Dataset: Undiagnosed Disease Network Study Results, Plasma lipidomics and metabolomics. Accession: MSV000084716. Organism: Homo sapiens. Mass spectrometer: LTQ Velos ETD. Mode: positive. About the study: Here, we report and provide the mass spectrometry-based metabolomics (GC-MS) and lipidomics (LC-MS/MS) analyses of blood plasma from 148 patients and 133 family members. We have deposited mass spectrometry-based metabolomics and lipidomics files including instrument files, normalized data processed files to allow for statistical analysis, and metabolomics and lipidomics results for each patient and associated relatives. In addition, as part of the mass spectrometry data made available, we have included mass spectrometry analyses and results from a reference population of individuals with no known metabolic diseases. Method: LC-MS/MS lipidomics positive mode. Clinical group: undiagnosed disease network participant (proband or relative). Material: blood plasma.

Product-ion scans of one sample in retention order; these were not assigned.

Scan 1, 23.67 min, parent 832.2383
strong (>30%): 149.045 184.073 221.084 281.051 299.062 355.070
medium (5-30%): 167.055 225.043 239.095 266.999 285.010 341.018 344.976 359.028 400.985 415.037
weak (<5%): 147.066 185.077 207.033 326.964 418.997 429.091

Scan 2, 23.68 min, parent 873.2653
strong (>30%): 813.691 814.717
medium (5-30%): 748.609 788.982 796.761 812.819 839.090 843.758 854.747 855.904 864.531
weak (<5%): 268.201 269.169 505.365 601.658 690.647 731.594 783.882 826.877 827.830

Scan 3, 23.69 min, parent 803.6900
strong (>30%): 184.026
medium (5-30%): 185.046 186.059 784.716 785.728

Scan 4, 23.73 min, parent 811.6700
strong (>30%): 628.599 752.593
medium (5-30%): 146.982 184.073 627.589 751.579 811.666

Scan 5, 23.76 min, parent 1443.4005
strong (>30%): 355.065 429.094 1409.363
medium (5-30%): 341.009 356.165 359.920 430.014 446.257 504.290 505.271 1187.550 1391.204 1393.469 1407.470 1408.528
weak (<5%): 371.278 415.075 431.195 503.079 578.096 743.352 823.564 1392.830

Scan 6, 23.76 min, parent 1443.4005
strong (>30%): 355.070 429.092 1407.658 1408.598
medium (5-30%): 325.169 326.093 339.108 341.068 342.111 358.937 372.102 430.080 445.925 504.495 519.223 576.690 948.372 1170.309 1186.482
weak (<5%): 371.205 652.374 799.411 894.079 1386.406

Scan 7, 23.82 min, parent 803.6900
strong (>30%): 184.077
medium (5-30%): 185.079 186.063 784.838 785.765

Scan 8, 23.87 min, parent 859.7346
strong (>30%): 474.345 475.341 841.645
medium (5-30%): 184.085 385.266 386.310 718.689 799.667 800.574 801.645 815.621 828.555 829.876
weak (<5%): 550.380 553.519 603.432 620.596 676.633 679.453 736.631 767.105 781.494 816.725 820.470 823.740

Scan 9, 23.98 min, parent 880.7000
strong (>30%): 183.997
medium (5-30%): 184.979 186.061
weak (<5%): 821.664

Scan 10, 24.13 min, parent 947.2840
strong (>30%): 549.395 793.812 815.858 825.760 835.802 851.080 861.531 864.738 886.767 887.657 888.615 911.570 928.673 930.753
medium (5-30%): 330.340 575.505 589.498 645.764 650.783 661.827 782.635 826.907 837.758 852.006 862.843 900.785 902.173 940.717

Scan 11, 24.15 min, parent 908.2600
strong (>30%): 149.045 221.084 225.043 239.095 281.051 285.009 299.061 341.018 342.018 343.016 355.069 356.071 357.068 359.028 360.029 361.026
medium (5-30%): 167.055 184.073 222.084 223.080 227.039 282.052 300.062 301.059 400.984 402.981 429.089 431.086

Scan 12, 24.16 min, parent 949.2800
strong (>30%): 809.746 837.998 838.626 863.712 867.602 889.832
medium (5-30%): 255.157 429.506 531.448 575.539 691.709 694.676 864.755 872.938 888.753 913.684 920.639 930.515
weak (<5%): 890.440

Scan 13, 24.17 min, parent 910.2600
strong (>30%): 355.026 357.016 429.035 430.064 431.060 432.061 433.042
medium (5-30%): 221.246 281.080 282.083 283.038 341.062 342.036 343.019 344.019 356.064 358.103 359.074 361.006 504.396 505.421 825.742 851.740 893.201
weak (<5%): 269.000 284.997 824.790 850.887

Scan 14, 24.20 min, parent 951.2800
strong (>30%): 548.544 865.753 866.763 891.457 892.661 933.605
medium (5-30%): 448.693 461.146 639.331 767.715 811.816 823.625 825.614 830.540 832.380 835.034 840.035 850.803 868.460 869.581 893.785 900.976 909.874 919.748 932.588
weak (<5%): 618.464 671.842 877.737

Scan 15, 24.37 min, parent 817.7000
strong (>30%): 184.007
medium (5-30%): 185.010 186.041 799.672

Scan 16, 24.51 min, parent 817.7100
strong (>30%): 184.069
medium (5-30%): 185.076 186.085 799.757 817.716

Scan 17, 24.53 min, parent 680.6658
strong (>30%): 604.640 622.632 662.730
medium (5-30%): 422.372 468.405 624.204
weak (<5%): 268.309 294.305 396.432 554.097 561.681 583.785 606.715 644.867

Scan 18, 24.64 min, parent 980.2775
strong (>30%): 149.045 221.084 225.043 239.095 281.051 285.010 299.061 341.018 355.070 359.028 415.036
medium (5-30%): 147.066 167.055 207.032 266.999 326.966 344.976 400.984 418.994 429.089 475.003
weak (<5%): 209.012 283.030 295.104 324.985 460.951 503.113

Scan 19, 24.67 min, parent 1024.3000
strong (>30%): 438.239 878.116 909.720 965.471 1006.133
medium (5-30%): 745.282 835.951 937.944

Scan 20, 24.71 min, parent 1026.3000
strong (>30%): 576.640 837.867 910.691 930.793 939.042 966.779 967.733 968.520 1008.373
medium (5-30%): 416.301 532.670 614.336 683.646 744.725 745.693 747.579 753.630 778.506 839.022 839.852 876.874 881.610 885.852 929.222 944.241 965.826 983.019 989.946

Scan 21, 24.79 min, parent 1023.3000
strong (>30%): 412.475 626.462 835.698 926.788 960.984 964.097 1004.789 1006.047
medium (5-30%): 606.599 714.797 718.832 759.598 782.698 851.801 857.059 859.542 874.868 897.871 905.893 919.376 938.944 977.959 987.670

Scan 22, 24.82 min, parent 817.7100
strong (>30%): 184.054
medium (5-30%): 185.007 799.779

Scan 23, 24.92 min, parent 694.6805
strong (>30%): 618.667 636.606 676.715
medium (5-30%): 311.381 658.685 677.524
weak (<5%): 436.412 570.603 637.608 650.414 659.929 662.544

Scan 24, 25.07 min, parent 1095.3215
strong (>30%): 428.246 430.356 704.280 770.542 786.672 788.461 812.734 903.057 904.116 994.550 1011.449 1014.790 1021.578 1035.758 1037.546 1038.947 1059.882 1075.881
medium (5-30%): 225.178 789.703 790.599 796.800 814.967 815.805 867.037 896.885 900.630 951.308

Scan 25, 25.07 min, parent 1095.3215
strong (>30%): 402.252 430.301 570.393 785.613 787.133 813.592 814.297 976.140 1012.931 1013.776 1036.038 1075.960
medium (5-30%): 328.325 464.119 507.601 648.568 662.665 788.199 808.584 809.773 891.633 902.598 938.963 997.679 1021.859 1035.299 1074.981 1076.932

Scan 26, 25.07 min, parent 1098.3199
strong (>30%): 469.499 655.908 755.651 789.779 852.869 882.537 902.820 928.965 934.699 959.868 961.780 963.982 994.662 1013.800 1017.124 1039.988 1065.980 1077.589 1079.910 1080.907 1081.952
medium (5-30%): 533.506 631.739 760.688 894.745 957.145 965.023 1035.656

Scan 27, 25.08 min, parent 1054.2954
strong (>30%): 149.045 221.084 225.043 239.095 281.051 282.052 285.009 299.061 341.018 355.070 356.071 359.028 415.036
medium (5-30%): 167.055 207.032 222.085 226.043 266.999 286.009 300.062 326.965 342.018 344.976 360.029 400.985 401.984 416.038 429.089

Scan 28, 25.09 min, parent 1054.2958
strong (>30%): 149.045 221.084 225.043 239.095 281.051 285.009 299.062 341.018 355.070 359.028 415.036
medium (5-30%): 147.066 167.056 207.033 266.999 326.965 344.976 400.984 429.087 460.952
weak (<5%): 209.012 295.106 418.995 475.004

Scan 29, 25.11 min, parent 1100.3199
strong (>30%): 476.193 695.443 837.748 902.812 909.643 931.218 1015.891 1018.773 1026.173 1040.810 1042.009 1082.749
medium (5-30%): 475.300 510.683 673.614 674.591 818.715 848.893 892.873 903.858 922.773 952.389 980.123 1013.066 1017.880 1037.673 1069.036 1077.806

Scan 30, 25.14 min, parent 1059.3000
strong (>30%): 149.045 221.085 222.085 223.081 225.043 227.039 239.094 281.051 282.053 283.048 285.009 287.007 299.062 300.063 301.059 341.017 343.016 355.070 356.071 357.069 358.069 360.031 361.027 875.704
medium (5-30%): 151.042 226.043 342.018 359.036

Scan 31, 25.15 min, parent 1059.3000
strong (>30%): 281.051 282.066 283.083 355.079 356.096 357.082 358.085 359.055 431.142 432.106 505.153 506.143 999.878
medium (5-30%): 267.066 269.054 284.077 285.111 299.122 341.032 343.118 429.182 430.100 433.102 503.188 504.114 507.143 1000.846 1042.359

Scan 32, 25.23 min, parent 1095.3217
strong (>30%): 428.344 429.180 431.332 467.368 759.018 785.888 787.655 789.744 808.772 815.839 818.885 828.014 878.958 911.212 944.943 982.107 995.428 1011.694 1013.866 1035.940 1037.876 1050.867 1053.448 1064.069 1078.018
medium (5-30%): 929.399 1038.937 1055.368

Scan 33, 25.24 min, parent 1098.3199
strong (>30%): 934.859 1012.767 1038.898 1039.735 1040.866 1080.132
medium (5-30%): 633.845 671.567 726.484 729.986 753.629 760.495 814.459 835.701 836.781 838.902 844.046 849.006 854.886 866.842 904.903 907.558 944.441 980.662 1011.134 1013.805 1037.769 1060.716

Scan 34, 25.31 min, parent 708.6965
strong (>30%): 632.592 650.669
medium (5-30%): 411.456 523.485 651.764 690.639 691.585
weak (<5%): 563.521 652.928

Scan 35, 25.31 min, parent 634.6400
strong (>30%): 264.269 265.272
medium (5-30%): 252.269 253.272 266.283 282.279 283.283 284.286 368.389 616.638
weak (<5%): 254.276 369.392 634.645

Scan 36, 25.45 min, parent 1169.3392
strong (>30%): 683.304 835.812 1113.043 1152.963
medium (5-30%): 463.397 741.593 743.441 752.420 781.524 826.630 844.372 853.946 861.713 879.209 890.769 987.960 1030.825 1064.745 1083.135 1088.560 1110.246 1111.143 1123.617 1124.310 1125.972 1135.280 1139.204 1151.702

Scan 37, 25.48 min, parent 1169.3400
strong (>30%): 763.601 810.566 853.620 885.760 1101.546 1110.106 1111.218 1151.120 1152.854
medium (5-30%): 778.440 800.747 905.861 922.181 1081.346 1123.176 1147.105

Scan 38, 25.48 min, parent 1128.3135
strong (>30%): 149.045 221.084 225.043 239.095 281.051 285.009 299.061 341.018 355.070 356.071 359.028
medium (5-30%): 147.066 167.056 207.032 222.085 226.044 266.999 282.052 286.010 300.062 326.967 342.019 344.976 360.028 400.984 415.036 416.040 429.089

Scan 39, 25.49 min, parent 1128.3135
strong (>30%): 149.045 221.084 225.043 239.095 281.051 285.009 299.062 341.018 355.070 359.028
medium (5-30%): 147.065 167.055 207.032 209.011 266.999 324.986 326.966 344.977 400.984 415.036 418.994 429.089
weak (<5%): 265.022 268.977 283.030 295.103 475.002

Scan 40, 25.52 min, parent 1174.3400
strong (>30%): 469.868 486.346 575.726 746.471 826.657 893.734 916.758 979.975 1006.163 1078.918 1095.874 1157.281
medium (5-30%): 771.640 837.883 869.727 1058.930 1156.632

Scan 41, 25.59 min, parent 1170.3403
strong (>30%): 776.627 865.765 898.009 1042.625 1073.445 1078.233 1109.380 1111.921 1114.032 1135.624
medium (5-30%): 502.693 777.939 837.800 858.718 1059.034

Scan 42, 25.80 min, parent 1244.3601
strong (>30%): 1183.092 1226.076
medium (5-30%): 895.703 920.785 923.760 1109.390 1126.770 1156.391 1159.743 1162.188 1185.966 1210.037

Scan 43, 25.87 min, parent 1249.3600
strong (>30%): 330.198 635.848 881.836 915.909 1087.050 1108.916 1110.275 1123.627 1163.962 1188.296 1190.259 1191.315 1205.211 1231.302 1232.018
medium (5-30%): 357.029 721.831 1027.151 1065.085 1066.926 1108.021 1131.351 1162.156 1166.771 1187.297 1203.838

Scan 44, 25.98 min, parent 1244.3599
strong (>30%): 838.061 897.799 1227.172 1228.114
medium (5-30%): 352.418 371.190 617.449 731.849 838.739 893.454 896.159 896.866 900.953 913.978 916.152 1005.857 1012.865 1067.634 1105.791 1113.152 1115.397 1129.995 1142.949 1169.041 1171.213 1184.995 1201.736 1222.293

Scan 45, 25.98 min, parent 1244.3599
strong (>30%): 838.948 910.845 1094.695 1104.546 1108.362 1143.101 1162.623 1184.958 1208.044 1212.755 1226.071 1226.940
medium (5-30%): 668.344 688.114 746.601 755.470 771.862 895.801 896.848 1020.637 1072.077 1100.828 1107.007 1168.321 1186.061 1192.496 1195.790 1216.640

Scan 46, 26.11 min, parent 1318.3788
strong (>30%): 948.434 1061.030 1117.684 1232.180 1237.003 1247.130 1301.147
medium (5-30%): 760.040 834.507 1116.594 1149.771 1230.302 1232.802 1233.860 1259.029 1270.840 1291.376 1300.521

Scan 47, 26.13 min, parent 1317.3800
strong (>30%): 933.079 937.951 940.893 995.715 1014.837 1035.970 1191.423 1200.145 1230.541 1235.814 1239.979 1257.254 1259.204 1272.452 1317.375
medium (5-30%): 951.877 1054.776 1137.228 1155.966 1184.990 1231.647 1243.106 1299.139

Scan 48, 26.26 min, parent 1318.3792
strong (>30%): 911.060 1202.873 1207.328 1234.139 1261.971 1302.834
medium (5-30%): 419.066 695.900 738.706 899.048 905.353 928.606 1010.985 1101.640 1201.300 1236.830 1243.436 1281.221 1283.303 1301.884

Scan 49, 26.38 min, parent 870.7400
strong (>30%): 853.760
medium (5-30%): 572.578 573.554 574.569 575.562 598.564 599.573 835.850
weak (<5%): 571.577 597.549

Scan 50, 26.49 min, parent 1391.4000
strong (>30%): 1115.694 1200.088 1219.708 1275.943 1293.346 1299.263 1306.354 1324.031 1326.195 1328.315 1330.497 1333.212 1334.265 1348.974 1373.257 1374.139
medium (5-30%): 542.500 748.614 751.294 775.726 900.945 933.923 1001.677 1007.304 1191.358 1244.387 1325.051 1364.489

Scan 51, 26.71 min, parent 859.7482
strong (>30%): 842.831 859.743
medium (5-30%): 313.322 560.546 561.498 562.581 563.529 564.517 577.497 578.650 599.528 600.555 601.612 602.590 603.566 654.705 799.809 841.673
weak (<5%): 337.269 338.226 547.617 557.339 565.545 575.527 579.609 587.524 605.583 824.825
